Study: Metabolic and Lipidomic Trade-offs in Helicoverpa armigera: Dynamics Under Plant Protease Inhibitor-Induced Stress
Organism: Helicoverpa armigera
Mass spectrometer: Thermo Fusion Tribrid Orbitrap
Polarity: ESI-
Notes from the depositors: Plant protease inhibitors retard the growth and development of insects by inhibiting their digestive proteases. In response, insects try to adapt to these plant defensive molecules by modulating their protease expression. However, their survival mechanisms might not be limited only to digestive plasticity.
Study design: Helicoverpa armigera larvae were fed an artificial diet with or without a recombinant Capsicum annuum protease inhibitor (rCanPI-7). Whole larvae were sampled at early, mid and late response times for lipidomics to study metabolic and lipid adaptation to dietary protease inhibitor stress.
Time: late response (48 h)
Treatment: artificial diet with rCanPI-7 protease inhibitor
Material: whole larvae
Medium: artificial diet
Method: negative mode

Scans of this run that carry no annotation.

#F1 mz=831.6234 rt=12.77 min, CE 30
78.9587 3
168.0430 13
224.0689 3
279.2330 100
280.2365 66
281.2486 24
282.2522 14
283.2643 34
284.2676 22
508.3403 3
509.3435 4
771.6008 25

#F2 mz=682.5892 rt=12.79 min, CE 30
89.0240 11
178.8571 4
234.1939 4
238.2169 4
244.9268 3
380.3535 4
382.3688 8
383.3727 9
384.3767 6
394.3700 6
407.9083 5
571.8856 3
588.5711 4
606.5746 13
636.5882 100

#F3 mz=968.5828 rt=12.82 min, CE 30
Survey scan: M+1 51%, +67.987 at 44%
107.0584 2
112.9855 100
119.0204 2
180.9728 3
231.0766 2
251.8580 2
290.2626 2
449.1207 2
513.7748 2

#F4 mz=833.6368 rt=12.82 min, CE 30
168.0431 10
224.0695 2
281.2488 100
282.2521 67
283.2644 42
284.2678 28
508.3413 3
509.3443 4
773.6105 18

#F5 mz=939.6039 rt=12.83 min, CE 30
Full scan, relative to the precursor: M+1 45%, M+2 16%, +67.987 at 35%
112.9855 100
168.0426 3
258.8922 3
363.2678 4
407.0195 4
619.5388 4
707.0157 4
743.6074 33
916.3023 4

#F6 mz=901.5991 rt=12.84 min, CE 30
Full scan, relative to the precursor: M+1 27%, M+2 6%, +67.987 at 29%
112.9855 100
113.9884 4
153.0489 2
281.2486 4
513.2831 2
651.3522 2
773.6143 3

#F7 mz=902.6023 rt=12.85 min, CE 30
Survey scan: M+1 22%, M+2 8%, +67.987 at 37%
79.1029 7
112.9855 100
117.8745 8
132.9379 7
141.0428 7
273.2208 8
293.1588 9
293.2563 8
303.0221 8
309.0428 8
338.1133 7
358.3081 9
406.9385 11
483.4673 8
483.9542 8
487.2746 10
774.6240 9
817.1616 9

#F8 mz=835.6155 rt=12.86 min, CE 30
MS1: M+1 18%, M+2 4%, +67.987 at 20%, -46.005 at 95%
78.9588 14
82.9782 6
86.8851 6
117.9124 6
168.0431 39
279.2331 7
281.2486 76
282.2520 100
283.2519 44
284.2674 28
285.2708 24
359.3333 6
438.1479 7
484.8124 6
755.2487 7
760.5912 6
775.6298 59
785.6219 35

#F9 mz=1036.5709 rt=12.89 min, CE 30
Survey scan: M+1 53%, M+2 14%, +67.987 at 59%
112.1319 5
112.9855 100
180.9729 8
402.9731 7
409.4811 8
439.5111 5
448.6833 5
609.1840 6
778.0679 5
842.8691 6

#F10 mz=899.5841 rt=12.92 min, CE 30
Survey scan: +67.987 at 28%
75.9099 13
89.9912 12
103.0122 13
106.8494 13
112.9855 100
146.0168 12
148.8083 19
148.8165 29
148.8253 33
148.8344 61
148.8439 36
148.8522 21
159.8453 12
167.8526 13
182.0836 13
212.0006 14
465.2965 14
563.1772 14
619.7146 15
832.5852 16

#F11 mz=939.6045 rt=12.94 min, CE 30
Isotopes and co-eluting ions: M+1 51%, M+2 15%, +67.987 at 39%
78.8973 4
112.9855 100
180.9729 4
197.1275 4
198.1581 4
236.7433 4
269.1319 4
320.2484 4
370.3548 4
407.0212 4
529.4531 4
743.6061 26
904.3868 4

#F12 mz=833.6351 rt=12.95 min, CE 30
168.0430 10
224.0691 2
281.2488 100
282.2521 68
283.2644 42
284.2677 29
508.3407 4
509.3449 4
773.6038 17

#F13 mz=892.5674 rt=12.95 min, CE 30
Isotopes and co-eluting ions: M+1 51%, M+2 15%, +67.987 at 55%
77.0923 6
92.0290 6
104.9535 8
119.1007 5
148.8123 11
148.8181 9
148.8238 8
148.8295 21
148.8367 17
148.8422 11
148.8481 12
148.8539 8
279.2330 79
281.2490 100
304.1954 6
421.9045 6
435.0529 6
470.4405 6
492.3479 12
494.3611 7
505.0256 6
544.6365 6
750.8803 7
756.5930 55
860.2841 6

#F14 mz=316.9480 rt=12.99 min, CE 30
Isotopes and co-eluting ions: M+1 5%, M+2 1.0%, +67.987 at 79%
112.9855 100
173.4850 2

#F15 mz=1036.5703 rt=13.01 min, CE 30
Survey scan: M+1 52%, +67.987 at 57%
83.0606 7
112.9856 100
148.8187 16
148.8303 34
180.9726 9
188.2083 7
398.3943 8
418.4528 8

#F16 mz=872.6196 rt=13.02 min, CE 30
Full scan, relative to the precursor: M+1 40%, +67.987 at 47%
112.9855 100
155.8953 5
204.0198 5
277.8623 5
279.2328 6
535.5040 6
647.5938 5
744.6119 15
758.4707 6

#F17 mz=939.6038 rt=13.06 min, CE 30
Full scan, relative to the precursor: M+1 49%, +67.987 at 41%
112.9855 100
290.2622 5
407.7156 7
407.7471 7
488.3647 6
540.8549 5
553.7255 5
743.6071 22

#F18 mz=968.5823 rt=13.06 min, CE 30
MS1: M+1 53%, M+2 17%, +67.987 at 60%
100.8975 5
112.9855 100
133.0781 5
164.0337 6
295.9268 5

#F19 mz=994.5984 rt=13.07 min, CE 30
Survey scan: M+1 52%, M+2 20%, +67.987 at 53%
83.0260 8
112.9855 100
130.8298 8
148.8354 30
148.8528 16
162.9545 8
228.1092 7
264.9930 10
491.1932 9

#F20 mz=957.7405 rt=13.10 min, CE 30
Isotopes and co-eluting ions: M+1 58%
112.9853 46
115.9491 38
263.9140 38
279.2330 95
281.2485 100
311.2240 44
467.2743 49
509.4529 40
619.5629 48
764.2876 43
845.0984 54

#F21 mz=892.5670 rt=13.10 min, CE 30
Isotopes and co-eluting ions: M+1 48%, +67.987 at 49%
85.0603 10
112.9854 14
142.9764 10
198.1935 10
279.2331 79
281.2490 100
315.9380 14
585.9007 14
750.2615 12
756.5914 42
804.1937 14

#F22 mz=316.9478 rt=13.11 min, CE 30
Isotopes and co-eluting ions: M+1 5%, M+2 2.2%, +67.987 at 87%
112.9855 100

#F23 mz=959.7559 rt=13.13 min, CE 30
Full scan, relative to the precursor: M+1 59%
88.0029 42
102.9567 65
148.1300 40
178.1085 38
178.1598 34
241.1703 34
279.2333 100
280.2368 66
410.0598 45
413.8621 39
475.3365 39
620.2288 39

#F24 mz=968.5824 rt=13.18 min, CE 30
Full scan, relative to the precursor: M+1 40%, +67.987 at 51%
112.9855 100
115.8413 7
151.8877 8
262.8424 7
281.2502 10
437.0240 9
561.9745 7
929.6317 9
953.8510 8

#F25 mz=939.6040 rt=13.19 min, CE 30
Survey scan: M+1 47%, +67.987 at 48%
112.9854 100
132.9296 9
146.8473 9
148.8190 11
148.8248 20
148.8271 10
148.8307 41
148.8377 20
148.8433 13
148.8489 16
175.2037 11
207.9958 11
345.7876 11
478.7474 10
599.7842 10
604.7928 9
629.3128 10
743.6079 29
749.4114 10

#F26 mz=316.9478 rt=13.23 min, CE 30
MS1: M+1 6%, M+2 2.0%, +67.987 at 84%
112.9854 100

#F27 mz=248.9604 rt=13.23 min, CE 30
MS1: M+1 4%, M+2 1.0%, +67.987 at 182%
112.9855 100
173.4820 4
173.4916 7

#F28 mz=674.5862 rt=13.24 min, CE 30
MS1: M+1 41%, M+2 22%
110.0367 65
111.0060 73
174.0520 67
209.9180 71
576.4686 100
638.6094 91

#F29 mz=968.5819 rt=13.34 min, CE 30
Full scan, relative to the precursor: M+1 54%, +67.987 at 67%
112.9855 100
139.9127 14
189.0149 11
449.6697 13
738.5416 12
788.6342 13
953.6547 16

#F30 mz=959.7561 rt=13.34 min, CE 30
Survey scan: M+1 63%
102.9567 13
148.8087 13
148.8151 21
148.8225 28
148.8291 50
148.8371 52
148.8440 32
148.8509 29
148.8574 18
279.2335 19
281.2486 100
293.2127 24
386.1908 13
447.0154 13
551.0809 13
668.2232 15
782.0547 15
903.7752 14
909.7552 13
